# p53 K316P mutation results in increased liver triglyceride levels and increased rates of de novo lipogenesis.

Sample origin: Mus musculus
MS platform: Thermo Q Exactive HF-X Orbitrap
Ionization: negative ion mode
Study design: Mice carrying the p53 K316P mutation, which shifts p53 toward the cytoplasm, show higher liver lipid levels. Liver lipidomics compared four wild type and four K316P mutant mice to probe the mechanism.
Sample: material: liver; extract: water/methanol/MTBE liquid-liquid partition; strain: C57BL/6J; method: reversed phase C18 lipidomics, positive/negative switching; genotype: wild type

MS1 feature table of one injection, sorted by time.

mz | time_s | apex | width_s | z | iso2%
428.998 | 233 | 9.0e4 | 26 | - | -
478.135 | 234 | 1.8e5 | 14 | - | -
606.487 | 234 | 1.3e5 | 14 | - | -
621.284 | 234 | 1.1e5 | 8 | - | -
358.995 | 234 | 1.1e5 | 41 | - | -
480.132 | 234 | 1.0e5 | 12 | - | -
416.998 | 234 | 7.6e4 | 21 | - | -
346.994 | 234 | 7.5e4 | 12 | - | -
1665.957 | 236 | 1.7e5 | 44 | - | -
595.285 | 236 | 1.7e5 | 9 | - | -
404.997 | 236 | 8.5e4 | 11 | - | -
437.023 | 236 | 6.7e4 | 8 | - | -
415.001 | 237 | 1.0e5 | 13 | - | -
387.007 | 237 | 7.5e4 | 14 | - | -
421.011 | 237 | 6.2e4 | 16 | - | -
435.007 | 238 | 1.2e5 | 15 | - | -
464.998 | 238 | 1.0e5 | 21 | - | -
389.004 | 238 | 7.2e4 | 11 | - | -
326.989 | 238 | 6.4e4 | 13 | - | -
466.331 | 240 | 2.5e5 | 11 | - | -
526.352 | 240 | 2.1e5 | 11 | - | -
405.017 | 240 | 1.1e5 | 35 | - | -
451.001 | 240 | 1.1e5 | 41 | - | -
485.005 | 240 | 1.1e5 | 12 | - | -
260.021 | 240 | 9.3e4 | 9 | - | -
493.011 | 240 | 9.1e4 | 14 | - | -
324.991 | 240 | 7.6e4 | 10 | - | -
214.994 | 240 | 5.7e4 | 17 | - | -
347.013 | 241 | 9.0e4 | 58 | - | -
599.321 | 242 | 1.4e6 | 14 | 1 | 10
432.992 | 242 | 1.1e5 | 19 | - | -
1229.837 | 242 | 7.3e4 | 12 | - | -
494.326 | 243 | 6.9e5 | 20 | 1 | -
554.347 | 243 | 6.5e5 | 20 | 1 | -
620.502 | 243 | 1.6e5 | 10 | - | -
461.004 | 243 | 9.7e4 | 16 | - | -
477.017 | 243 | 7.8e4 | 14 | - | -
399.006 | 243 | 7.7e4 | 13 | - | -
427.001 | 243 | 7.6e4 | 10 | - | -
396.991 | 243 | 7.6e4 | 14 | - | -
282.982 | 243 | 7.2e4 | 9 | - | -
861.056 | 245 | 1.3e5 | 13 | - | -
310.178 | 245 | 1.1e5 | 14 | - | -
387.026 | 245 | 1.0e5 | 9 | - | -
495.007 | 245 | 7.9e4 | 10 | - | -
507.007 | 245 | 6.9e4 | 9 | - | -
436.284 | 246 | 2.9e5 | 18 | - | -
894.045 | 246 | 9.5e4 | 9 | - | -
382.995 | 246 | 8.8e4 | 50 | - | -
467.014 | 246 | 7.2e4 | 18 | - | -
363.007 | 246 | 6.6e4 | 16 | - | -
362.989 | 246 | 6.3e4 | 10 | - | -
310.994 | 246 | 5.8e4 | 13 | - | -
386.988 | 248 | 1.1e5 | 10 | - | -
492.346 | 248 | 9.2e4 | 9 | - | -
1216.831 | 249 | 1.1e5 | 21 | - | -
683.044 | 249 | 1.0e5 | 23 | - | -
297.244 | 249 | 9.5e4 | 37 | - | -
367.019 | 249 | 9.1e4 | 9 | - | -
206.972 | 249 | 8.2e4 | 11 | - | -
422.990 | 249 | 7.3e4 | 10 | - | -
861.610 | 250 | 1.0e5 | 21 | - | -
1228.831 | 250 | 9.7e4 | 22 | - | -
438.300 | 251 | 1.3e5 | 12 | - | -
497.097 | 251 | 9.5e4 | 6 | - | -
292.984 | 251 | 9.3e4 | 6 | - | -
447.007 | 251 | 7.8e4 | 12 | - | -
318.982 | 251 | 7.6e4 | 14 | - | -
521.023 | 251 | 6.9e4 | 9 | - | -
374.989 | 252 | 1.2e5 | 29 | - | -
336.991 | 252 | 8.7e4 | 36 | - | -
430.995 | 252 | 7.3e4 | 17 | - | -
527.015 | 254 | 1.0e5 | 12 | - | -
375.007 | 254 | 9.5e4 | 13 | - | -
284.020 | 254 | 9.5e4 | 35 | - | -
525.018 | 254 | 8.8e4 | 17 | - | -
466.294 | 256 | 2.0e5 | 18 | - | -
439.001 | 256 | 1.2e5 | 18 | - | -
356.998 | 258 | 7.9e4 | 13 | - | -
327.006 | 259 | 1.0e5 | 30 | - | -
401.005 | 259 | 8.5e4 | 11 | - | -
473.164 | 260 | 1.2e5 | 12 | - | -
334.994 | 260 | 1.1e5 | 16 | - | -
380.997 | 260 | 9.3e4 | 9 | - | -
376.985 | 260 | 8.6e4 | 16 | - | -
327.233 | 262 | 7.0e5 | 13 | 1 | -
453.106 | 262 | 1.6e5 | 12 | - | -
581.053 | 262 | 9.7e4 | 18 | - | -
481.011 | 262 | 8.6e4 | 13 | - | -
302.031 | 263 | 1.2e5 | 6 | - | -
302.988 | 263 | 1.0e5 | 13 | - | -
360.991 | 263 | 9.2e4 | 46 | - | -
276.991 | 263 | 8.4e4 | 15 | - | -
498.043 | 263 | 8.0e4 | 19 | - | -
259.017 | 264 | 8.1e5 | 196 | - | -
258.021 | 264 | 2.0e5 | 20 | - | -
497.096 | 264 | 1.0e5 | 10 | - | -
283.001 | 264 | 8.8e4 | 20 | - | -
392.998 | 264 | 8.5e4 | 11 | - | -
389.005 | 264 | 7.4e4 | 8 | - | -
505.011 | 266 | 1.2e5 | 20 | - | -
257.029 | 266 | 9.7e4 | 8 | - | -
280.985 | 266 | 9.1e4 | 12 | - | -
485.005 | 266 | 9.0e4 | 8 | - | -
257.004 | 266 | 8.8e4 | 21 | - | -
437.004 | 266 | 8.4e4 | 13 | - | -
469.010 | 266 | 8.1e4 | 9 | - | -
420.991 | 266 | 7.7e4 | 13 | - | -
268.985 | 266 | 7.3e4 | 5 | - | -
286.993 | 267 | 1.6e5 | 62 | - | -
355.000 | 267 | 1.2e5 | 18 | - | -
379.001 | 267 | 1.1e5 | 26 | - | -
461.005 | 267 | 1.1e5 | 16 | - | -
361.010 | 267 | 1.1e5 | 9 | - | -
310.993 | 267 | 1.0e5 | 14 | - | -
433.011 | 267 | 9.1e4 | 21 | - | -
483.009 | 268 | 1.1e5 | 13 | - | -
1185.833 | 268 | 1.1e5 | 21 | - | -
331.000 | 268 | 9.7e4 | 6 | - | -
861.607 | 268 | 8.9e4 | 5 | - | -
467.014 | 268 | 8.9e4 | 13 | - | -
204.989 | 270 | 1.1e5 | 14 | - | -
316.984 | 270 | 1.0e5 | 62 | - | -
368.997 | 270 | 9.0e4 | 11 | - | -
385.010 | 270 | 7.9e4 | 9 | - | -
465.017 | 271 | 1.1e5 | 12 | - | -
308.998 | 272 | 1.2e5 | 18 | - | -
585.352 | 275 | 2.2e5 | 17 | - | -
454.037 | 275 | 1.4e5 | 26 | - | -
863.547 | 276 | 3.3e5 | 34 | - | -
429.106 | 276 | 3.1e5 | 10 | - | -
845.073 | 276 | 1.3e5 | 7 | - | -
218.736 | 278 | 2.3e5 | 9 | - | -
473.004 | 278 | 1.4e5 | 11 | - | -
307.000 | 278 | 1.3e5 | 12 | - | -
788.514 | 278 | 1.2e5 | 7 | - | -
442.257 | 279 | 1.8e5 | 27 | - | -
1365.975 | 279 | 1.6e5 | 36 | - | -
346.994 | 279 | 1.3e5 | 10 | - | -
314.987 | 279 | 1.2e5 | 113 | - | -
439.135 | 281 | 3.2e5 | 10 | - | -
218.744 | 281 | 3.0e5 | 13 | - | -
338.209 | 281 | 2.7e5 | 26 | - | -
267.153 | 281 | 1.9e5 | 24 | - | -
431.103 | 281 | 1.8e5 | 10 | - | -
609.270 | 281 | 1.6e5 | 16 | - | -
395.247 | 281 | 1.6e5 | 10 | - | -
469.030 | 281 | 1.4e5 | 39 | - | -
303.200 | 281 | 1.3e5 | 11 | - | -
658.527 | 282 | 3.5e5 | 10 | - | -
365.237 | 282 | 2.9e5 | 24 | - | -
298.157 | 282 | 2.5e5 | 19 | - | -
441.253 | 283 | 7.1e5 | 19 | - | -
449.164 | 283 | 5.0e5 | 10 | - | -
558.334 | 283 | 3.4e5 | 17 | - | -
704.337 | 283 | 3.2e5 | 14 | - | -
367.217 | 283 | 3.0e5 | 26 | - | -
653.264 | 283 | 2.7e5 | 16 | - | -
669.508 | 283 | 2.7e5 | 10 | - | -
297.244 | 283 | 2.6e5 | 14 | - | -
573.332 | 283 | 2.2e5 | 16 | - | -
351.221 | 283 | 1.8e5 | 14 | - | -
481.332 | 283 | 1.6e5 | 19 | - | -
321.211 | 285 | 1.3e6 | 26 | 1 | -
1615.090 | 285 | 1.1e6 | 8 | 1 | 52
636.351 | 285 | 8.9e5 | 16 | 1 | -
1159.715 | 285 | 8.1e5 | 13 | 1 | -
1227.701 | 285 | 6.7e5 | 11 | 1 | -
608.267 | 285 | 5.8e5 | 16 | - | -
242.176 | 285 | 5.0e5 | 14 | - | -
425.258 | 285 | 5.0e5 | 27 | - | -
485.280 | 285 | 4.6e5 | 26 | - | -
509.288 | 285 | 4.5e5 | 11 | - | -
218.742 | 285 | 4.5e5 | 11 | - | -
365.164 | 285 | 4.4e5 | 17 | - | -
1683.076 | 285 | 4.3e5 | 7 | 1 | -
668.288 | 285 | 4.1e5 | 17 | - | -
713.286 | 285 | 3.2e5 | 17 | - | -
1751.059 | 285 | 2.8e5 | 10 | - | -
508.136 | 285 | 2.7e5 | 11 | - | -
568.120 | 285 | 2.6e5 | 17 | - | -
1191.652 | 285 | 2.6e5 | 14 | - | -
1295.685 | 285 | 2.6e5 | 13 | 1 | -
1259.636 | 285 | 2.2e5 | 13 | 1 | -
513.310 | 285 | 2.2e5 | 21 | - | -
305.003 | 285 | 1.4e5 | 32 | - | -
299.259 | 285 | 1.4e5 | 11 | - | -
250.936 | 285 | 1.3e5 | 24 | - | -
569.024 | 285 | 1.0e5 | 22 | - | -
297.153 | 286 | 1.4e6 | 17 | - | -
397.227 | 286 | 1.3e6 | 26 | 1 | -
337.206 | 286 | 1.1e6 | 19 | - | -
381.232 | 286 | 8.7e5 | 27 | 1 | -
639.533 | 286 | 8.2e5 | 10 | 1 | -
329.249 | 286 | 7.1e5 | 8 | - | -
421.227 | 286 | 7.0e5 | 17 | 1 | -
736.276 | 286 | 4.2e5 | 17 | 1 | -
637.517 | 286 | 3.9e5 | 7 | - | -
323.190 | 286 | 3.4e5 | 20 | - | -
435.359 | 286 | 2.9e5 | 11 | - | -
